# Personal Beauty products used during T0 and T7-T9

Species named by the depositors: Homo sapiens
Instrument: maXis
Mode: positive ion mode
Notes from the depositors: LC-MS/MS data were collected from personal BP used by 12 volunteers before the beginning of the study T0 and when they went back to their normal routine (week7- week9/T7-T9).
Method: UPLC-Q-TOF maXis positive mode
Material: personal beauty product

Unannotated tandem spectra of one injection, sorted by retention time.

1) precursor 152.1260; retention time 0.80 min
113.9624 331
117.0858 415
118.0910 443
133.0161 274
133.1032 415
134.9860 246
135.1014 999
136.1016 387

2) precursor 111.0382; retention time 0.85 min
79.0171 912
87.0008 956
88.0218 999
99.0081 956
100.0334 782

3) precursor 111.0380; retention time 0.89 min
98.5102 999
99.0116 500
99.5330 246
108.5364 431

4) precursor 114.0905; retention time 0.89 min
114.0919 999

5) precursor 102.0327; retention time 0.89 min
79.0165 701
88.0240 999
88.0703 111
97.0241 345

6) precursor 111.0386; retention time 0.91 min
79.0171 572
87.0022 905
97.0346 507
97.0535 420
99.0117 999

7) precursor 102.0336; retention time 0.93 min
80.0329 746
88.0243 999
97.0277 850

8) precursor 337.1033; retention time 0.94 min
115.9768 588
133.0826 218
151.0956 311
157.0871 453
164.8119 50
205.1361 428
207.9761 160
240.8292 336
251.0516 294
253.0811 445
255.1029 361
281.0308 252
292.1296 269
319.3089 445
337.1076 999

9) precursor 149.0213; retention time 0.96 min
105.0350 999
114.0452 484
115.0090 341
130.0021 285
132.0022 357
135.1223 48

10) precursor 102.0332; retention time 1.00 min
79.0178 412
84.9583 251
88.0213 999
91.0295 316
97.0292 377
98.0332 361

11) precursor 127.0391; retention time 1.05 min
92.0166 190
105.5374 207
114.0410 199
127.0380 999

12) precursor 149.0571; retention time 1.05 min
83.0832 779
105.0376 926
107.0706 970
107.1261 132
126.0277 264
130.0135 999
149.0571 985

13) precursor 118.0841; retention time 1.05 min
116.9595 209
118.0844 999

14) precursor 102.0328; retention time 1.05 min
78.9941 438
79.0153 635
79.0347 175
83.0107 357
87.9938 438
88.0225 999
97.0257 919

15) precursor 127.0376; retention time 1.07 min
85.0738 143
85.9323 117
110.0575 146
111.0776 96
117.0068 157
117.0519 215
118.0046 184
127.0379 999

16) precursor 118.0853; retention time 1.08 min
117.0519 462
118.0848 999
118.5299 278

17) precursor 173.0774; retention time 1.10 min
125.9609 323
129.0633 448
150.0151 301
154.0720 397
154.9641 375
156.9652 470
173.0799 999

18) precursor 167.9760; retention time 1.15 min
108.9964 264
123.0945 409
127.0385 458
128.9548 354
144.0585 180
146.9964 368
151.0296 270
151.0950 999
167.9737 527

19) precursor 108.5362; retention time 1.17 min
77.9919 20
98.0155 164
98.4924 205
98.5102 999
98.6898 143

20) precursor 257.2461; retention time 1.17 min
177.1050 942
213.0237 886
220.0621 923
222.9588 999
239.1469 679
241.2181 942

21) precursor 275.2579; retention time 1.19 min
85.1068 394
107.0679 999
130.9741 394
140.0659 303
157.0821 227
197.2297 242
203.0996 401
209.1159 409
227.9707 303
232.0198 401
255.9037 310
257.2475 325
275.2584 386

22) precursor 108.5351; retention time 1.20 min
90.9498 999
100.0314 809

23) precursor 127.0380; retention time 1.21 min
85.0280 187
96.9987 211
105.0399 277
123.0461 59
127.0379 999

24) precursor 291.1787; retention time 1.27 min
95.0854 239
107.0665 630
157.0838 999
161.0664 521
162.0570 319
275.1597 304
275.2512 326
277.6915 333
289.1642 398

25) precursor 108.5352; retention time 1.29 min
86.0945 677
87.0007 508
90.9517 999
96.0084 931
106.0321 880

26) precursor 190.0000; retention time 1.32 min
84.9583 305
97.0633 379
97.9919 481
129.0519 527
139.9812 250
148.9722 333
155.1051 583
166.9829 999
167.9481 444
167.9734 185

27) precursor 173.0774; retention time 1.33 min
117.0714 353
146.0243 393
173.0811 999

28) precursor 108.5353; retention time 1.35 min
87.5004 171
87.7330 240
87.8224 107
88.2608 256
98.5139 999
98.7136 64
98.8440 102
99.0140 395
99.6421 53

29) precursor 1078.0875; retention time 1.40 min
156.8779 113
157.0824 999
157.1171 160
158.0865 92
160.1241 60
167.1555 24
224.1240 30
268.1542 64
692.7856 104
722.7670 58
751.7747 64
769.2966 58
886.1493 23
910.7892 64
912.7042 77
943.9767 85
944.0195 58
970.0773 47
974.4537 45
1057.9314 41

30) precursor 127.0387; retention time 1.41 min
104.0233 268
108.9549 163
117.0477 263
127.0397 999

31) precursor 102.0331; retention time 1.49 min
78.3698 467
79.0171 688
88.0181 262
99.5297 999
100.5312 459

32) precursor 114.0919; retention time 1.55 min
97.0626 333
114.0910 999

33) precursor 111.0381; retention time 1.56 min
87.0052 999
88.0220 866
90.0043 710
97.0260 733
99.0139 500
102.0316 555
108.0148 666

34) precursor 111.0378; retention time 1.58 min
87.0034 999
88.0237 542
90.0100 567
90.9518 533
97.0282 542
100.0792 229
105.0193 457

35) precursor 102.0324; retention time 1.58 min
79.0194 820
88.0212 999
97.0339 390

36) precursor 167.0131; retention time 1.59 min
83.0470 354
102.9656 645
115.9962 479
126.0389 291
130.9709 864
144.9524 416
147.9694 603
148.9807 999
149.9736 656
151.0944 552
152.1458 406
155.0482 791

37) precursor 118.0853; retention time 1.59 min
105.8378 465
118.0846 999

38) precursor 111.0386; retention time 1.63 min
87.0017 999
88.0233 612
89.0206 542
90.0024 655
96.0123 310
96.0299 207
97.0339 448
99.0111 612
99.0258 491

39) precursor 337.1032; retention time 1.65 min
130.0611 214
151.0980 303
167.0321 338
191.0418 372
221.0482 310
235.1951 207
243.0742 69
244.8752 393
245.9029 41
248.9268 262
275.1530 338
278.8720 262
281.1575 124
288.2216 289
291.1281 248
293.1158 351
296.8546 317
319.2805 207
332.1497 276
337.1012 999

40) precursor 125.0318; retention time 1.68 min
103.9523 736
103.9706 421
104.0983 333
107.0726 999

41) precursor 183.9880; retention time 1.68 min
97.9678 388
113.9624 534
125.1432 233
126.9869 276
139.1779 281
141.9622 194
159.9691 999
160.9957 44
161.9759 155
167.0372 194
177.9817 199

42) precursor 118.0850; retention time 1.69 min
79.5764 253
118.0854 999

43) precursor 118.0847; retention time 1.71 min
99.0456 135
113.9709 122
118.0841 999

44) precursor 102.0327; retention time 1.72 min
79.0159 258
83.0288 189
84.9583 198
88.0236 999
91.0257 267
97.0282 295
100.0294 115
100.1090 51

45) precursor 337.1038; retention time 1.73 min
151.0932 298
190.8935 357
217.0585 136
219.0547 441
245.8968 214
256.8142 305
259.0076 84
277.1848 253
293.1942 493
314.1576 500
320.2938 298
337.1087 999

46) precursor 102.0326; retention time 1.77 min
79.0167 999
88.0201 319
97.0282 824
97.0809 108
100.0314 371

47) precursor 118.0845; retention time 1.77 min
96.8792 114
98.9527 215
118.0860 999

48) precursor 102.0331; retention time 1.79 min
80.8710 125
88.0216 999
88.0927 49
94.0434 327
97.0269 269
97.1338 54

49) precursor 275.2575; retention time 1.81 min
107.0685 999
140.0613 342
157.0424 114
218.9194 447
234.9574 587
257.2413 350
259.9587 289

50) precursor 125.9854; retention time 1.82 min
90.9442 897
109.0628 999

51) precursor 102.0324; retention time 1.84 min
78.9799 298
79.0165 529
82.0102 222
83.0107 214
84.9564 252
88.0221 999
97.0277 306
100.0314 327

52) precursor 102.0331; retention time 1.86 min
79.0169 741
84.9564 370
88.0228 999
92.1234 145
97.0269 370

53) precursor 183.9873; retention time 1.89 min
84.9620 395
97.9673 267
99.9777 242
109.0981 274
112.9524 70
114.9344 388
123.1144 197
125.0296 350
125.9786 121
140.9992 280
141.9585 999
143.9273 159
144.0013 344
156.1368 395
159.9692 643
161.9987 121
166.9987 305
178.9778 420

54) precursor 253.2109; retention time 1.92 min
93.0397 928
199.1526 828
211.9834 999
216.9356 728
219.2040 328
228.9505 628

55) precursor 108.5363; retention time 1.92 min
90.9463 223
98.5111 999
99.0595 161
99.5112 354

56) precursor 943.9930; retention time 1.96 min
360.7891 139
438.8139 115
445.1290 106
528.9601 136
563.1993 95
678.9682 89
685.4537 100
711.1047 109
727.2211 53
732.0057 142
740.0312 130
753.8971 83
780.4869 127
870.8005 145
943.9942 999

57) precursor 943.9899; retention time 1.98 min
246.0309 22
337.1140 170
388.4503 78
654.1425 155
654.7833 100
669.0121 181
691.4730 92
778.7215 78
828.2035 107
861.1473 115
881.9528 155
883.4767 133
943.9891 999

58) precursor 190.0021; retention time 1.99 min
118.9459 462
126.9602 333
126.9820 472
139.9813 999
143.9941 314
146.9940 416
149.9517 611
149.9688 546
154.9690 509
155.0309 55
162.0039 435
167.9768 555
179.0656 629
179.1056 490
185.1365 740
189.9992 574

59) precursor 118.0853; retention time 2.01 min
99.0536 350
118.0860 999

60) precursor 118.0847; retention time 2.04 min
81.9959 212
87.0101 159
118.0857 999
